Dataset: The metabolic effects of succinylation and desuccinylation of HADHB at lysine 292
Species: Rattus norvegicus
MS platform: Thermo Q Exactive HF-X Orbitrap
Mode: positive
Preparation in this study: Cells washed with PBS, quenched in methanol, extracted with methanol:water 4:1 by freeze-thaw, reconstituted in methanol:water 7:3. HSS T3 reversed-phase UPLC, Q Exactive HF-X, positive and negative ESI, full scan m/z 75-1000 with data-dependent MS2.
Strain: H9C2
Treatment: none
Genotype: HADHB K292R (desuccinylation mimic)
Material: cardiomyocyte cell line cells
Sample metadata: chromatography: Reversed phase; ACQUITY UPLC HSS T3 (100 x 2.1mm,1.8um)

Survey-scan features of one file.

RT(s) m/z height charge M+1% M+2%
186 160.076 1.1e6 - - -
186 899.361 1.1e6 - - -
186 341.532 1.1e6 - - -
186 542.789 1.0e6 - - -
187 102.092 4.2e6 - - -
187 409.570 2.0e6 3 94 -
187 795.913 1.3e6 - - -
187 154.123 1.2e6 - - -
187 246.090 9.1e5 - - -
188 327.731 7.0e6 2 35 -
188 215.126 6.6e6 1 12 -
188 438.719 2.8e6 - - -
188 637.830 1.2e6 - - -
188 502.264 1.7e6 2 92 -
188 502.511 1.7e6 - - -
188 402.740 1.4e6 - - -
188 146.981 1.1e6 - - -
188 402.992 1.0e6 - - -
188 632.315 8.1e5 - - -
189 239.125 2.4e6 - - -
189 193.144 1.1e6 - - -
189 137.530 8.5e5 - - -
190 453.208 8.6e6 1 23 12
190 289.162 3.1e6 - - -
190 229.105 2.1e6 - - -
190 344.208 1.8e6 - - -
190 267.181 1.7e6 - - -
190 238.110 9.3e5 - - -
190 424.498 8.4e5 - - -
191 508.958 2.5e6 3 71 -
191 409.255 1.6e6 - - -
191 223.153 1.2e6 - - -
191 111.519 9.4e5 - - -
191 602.836 3.0e6 2 44 -
191 608.072 1.2e6 - - -
191 289.830 1.2e6 - - -
191 356.877 1.2e6 - - -
191 379.863 9.0e5 - - -
192 351.896 1.6e6 3 38 -
192 305.117 1.0e6 - - -
192 611.183 8.8e5 - - -
192 153.011 8.3e5 - - -
193 180.102 2.8e6 - - -
193 492.201 9.9e5 - - -
194 338.447 6.0e6 - - -
194 110.522 4.1e6 - - -
194 891.638 3.0e6 - - -
194 144.982 2.4e6 - - -
194 151.005 1.7e6 - - -
194 579.308 1.4e6 2 69 -
194 710.656 1.2e6 - - -
194 338.947 1.0e6 - - -
194 338.196 8.0e6 2 35 -
194 891.781 3.0e6 - - -
194 891.353 2.6e6 - - -
194 891.496 2.3e6 - - -
194 891.923 1.9e6 - - -
194 450.594 1.5e6 3 75 -
194 892.065 1.5e6 - - -
195 241.110 7.8e6 2 26 -
195 481.212 2.7e6 1 33 -
195 505.768 1.6e6 2 66 -
195 506.018 1.4e6 - - -
195 891.210 1.4e6 - - -
195 608.320 1.2e6 - - -
195 335.127 9.4e5 - - -
195 138.496 9.0e5 - - -
196 880.357 2.1e6 - - -
196 212.118 9.5e5 - - -
197 116.107 2.7e6 - - -
197 480.007 1.9e6 2 45 -
197 194.081 1.2e6 - - -
197 440.683 1.1e6 - - -
197 322.177 1.1e6 - - -
197 160.043 1.1e6 - - -
197 595.292 9.1e5 2 110 -
197 83.066 8.4e5 - - -
197 459.281 9.7e6 1 24 -
197 120.056 3.2e6 - - -
197 197.079 2.0e6 - - -
197 480.255 1.7e6 - - -
197 390.982 1.2e6 - - -
197 344.410 1.2e6 - - -
197 620.883 8.4e5 - - -
198 497.237 5.1e6 - - -
198 528.799 4.3e6 2 60 -
198 495.606 1.4e6 3 76 -
198 634.325 1.2e6 - - -
198 724.366 1.1e6 - - -
198 484.313 9.5e5 - - -
198 525.278 8.8e5 - - -
198 478.594 8.7e5 - - -
199 83.063 1.4e6 - - -
199 827.918 1.3e6 - - -
200 359.196 2.2e6 2 36 -
200 414.243 2.0e6 3 78 -
200 391.971 1.9e6 - - -
200 338.687 1.6e6 - - -
200 787.175 1.5e6 - - -
200 291.101 1.2e6 - - -
200 525.110 1.1e6 3 88 -
200 501.756 1.1e6 - - -
200 786.168 9.7e5 - - -
200 418.719 9.2e5 - - -
200 827.751 8.7e5 - - -
200 430.011 8.3e5 - - -
200 111.117 1.1e7 1 8 -
200 679.050 5.6e6 3 149 -
200 680.048 2.0e6 - - -
200 391.719 1.9e6 2 59 -
200 627.834 1.8e6 - - -
200 333.188 1.6e6 - - -
200 391.235 1.3e6 - - -
201 188.128 5.8e6 - - -
201 170.117 5.0e6 - - -
201 210.110 3.8e6 - - -
201 719.423 3.5e6 2 85 -
201 142.122 2.3e6 - - -
201 300.090 1.3e6 - - -
201 328.233 1.3e6 - - -
201 351.864 1.2e6 - - -
201 311.207 1.2e6 - - -
201 446.656 1.2e6 - - -
201 124.112 9.4e5 - - -
201 495.239 8.2e5 - - -
201 288.069 8.1e5 - - -
201 265.511 8.1e5 - - -
202 446.454 1.9e6 - - -
202 557.817 1.6e6 - - -
202 359.448 1.2e6 - - -
202 209.116 1.2e6 - - -
202 558.070 1.1e6 - - -
203 733.432 3.1e6 2 78 -
203 828.414 1.9e6 - - -
203 312.858 3.3e6 3 75 -
203 169.122 2.4e6 - - -
203 215.979 1.9e6 - - -
203 245.186 1.7e6 - - -
203 446.257 1.7e6 - - -
203 139.076 1.3e6 - - -
204 433.245 6.4e6 1 26 -
204 503.305 5.1e6 - - -
204 123.117 3.5e6 - - -
204 541.265 2.9e6 - - -
204 341.699 2.4e6 2 36 -
204 559.320 2.2e6 2 66 -
204 341.950 2.1e6 - - -
204 802.450 1.5e6 3 90 -
205 525.289 6.6e6 1 28 -
205 438.136 3.2e6 - - -
205 259.152 3.1e6 - - -
205 258.116 2.9e6 - - -
205 754.944 1.6e6 2 86 -
205 237.170 1.1e6 - - -
205 320.090 8.2e5 - - -
206 390.534 7.0e6 3 57 -
206 298.108 3.8e6 - - -
206 609.847 3.2e6 2 94 -
206 381.102 2.7e6 2 45 -
206 174.113 1.8e6 - - -
206 557.569 1.4e6 - - -
206 375.631 1.0e6 - - -
206 273.132 2.4e6 - - -
206 837.746 1.5e6 - - -
206 142.086 1.3e6 - - -
206 230.121 1.2e6 - - -
206 196.095 1.0e6 - - -
206 768.944 1.0e6 2 117 -
206 268.176 1.0e6 - - -
206 202.090 9.2e5 - - -
206 420.180 8.3e5 - - -
207 199.095 4.9e6 - - -
207 313.026 3.0e6 - - -
207 260.186 1.9e6 - - -
207 241.109 1.8e6 - - -
207 407.200 1.7e6 - - -
207 112.076 1.7e6 - - -
207 481.211 1.2e6 - - -
207 151.033 1.1e6 - - -
207 514.287 1.1e6 3 98 -
208 838.412 1.8e6 - - -
208 199.133 1.6e6 - - -
208 239.125 1.6e6 - - -
208 790.433 1.5e6 - - -
208 500.280 1.4e6 3 95 -
208 529.288 1.3e6 - - -
208 619.325 9.9e5 - - -
208 204.123 9.0e5 - - -
209 395.225 2.5e6 2 51 -
209 268.452 1.4e6 - - -
209 228.105 8.5e5 - - -
209 268.309 8.4e5 - - -
209 83.055 8.3e5 - - -
209 683.720 7.1e6 3 139 -
209 395.473 2.5e6 - - -
209 468.264 1.6e6 - - -
209 579.802 1.6e6 2 100 -
209 643.147 1.4e6 - - -
209 533.634 1.3e6 - - -
209 423.236 1.1e6 - - -
